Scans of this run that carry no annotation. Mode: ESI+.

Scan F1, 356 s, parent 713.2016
162.941 73
169.013 100
200.932 97
208.139 77
218.071 80
222.986 73
348.169 70
590.233 70
680.918 87
710.467 72

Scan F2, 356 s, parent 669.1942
155.047 100
243.125 91
315.174 86
331.180 86
376.965 80
401.787 98
421.225 88
553.205 89
654.068 93
666.441 82

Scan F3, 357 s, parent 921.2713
407.179 100
408.184 50
537.394 90
538.401 55
539.396 26
565.964 35
566.959 30
677.977 58
789.991 69
829.388 22

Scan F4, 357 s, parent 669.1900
123.942 79
200.102 100
303.157 73
401.153 98
409.189 73
434.411 98
436.226 73
527.110 85
538.402 77
595.978 79

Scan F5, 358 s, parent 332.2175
119.087 26
212.236 23
218.157 16
240.218 23
240.268 100
241.270 27
293.141 20

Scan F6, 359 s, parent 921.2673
262.109 35
407.189 100
433.949 46
446.146 37
453.951 41
537.394 78
538.399 38
677.982 98
678.988 41
789.988 70

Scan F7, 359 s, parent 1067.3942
133.978 44
315.195 40
371.164 45
427.960 46
515.274 48
553.363 100
553.379 41
554.365 42
772.446 42
825.363 45

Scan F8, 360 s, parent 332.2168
115.056 54
219.045 30
236.950 35
240.266 100
241.184 30
241.280 41
241.744 24
254.903 44

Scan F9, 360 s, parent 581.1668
98.031 67
140.076 67
155.059 69
201.070 81
232.853 100
242.956 86
344.828 95
370.938 67
405.409 81
474.929 76

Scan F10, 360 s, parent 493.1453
154.064 93
171.068 74
229.926 88
236.273 71
261.137 65
385.151 86
437.182 100
444.155 71
486.936 74
491.196 64

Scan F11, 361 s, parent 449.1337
104.007 48
199.094 100
217.070 48
273.007 57
277.002 47
351.127 66
369.151 59
387.150 71
405.171 84
446.195 51

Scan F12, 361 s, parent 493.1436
107.091 64
112.053 63
218.992 58
249.068 58
365.154 100
384.171 65
386.371 60
401.021 73
403.184 69
437.182 91

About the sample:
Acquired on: maXis
This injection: extract: methanol; method: Bruker maXis qTOF, C18, positive ESI, data-dependent MS/MS; run type: standard
Project: Pretwick Phytochemical Library (NIH)
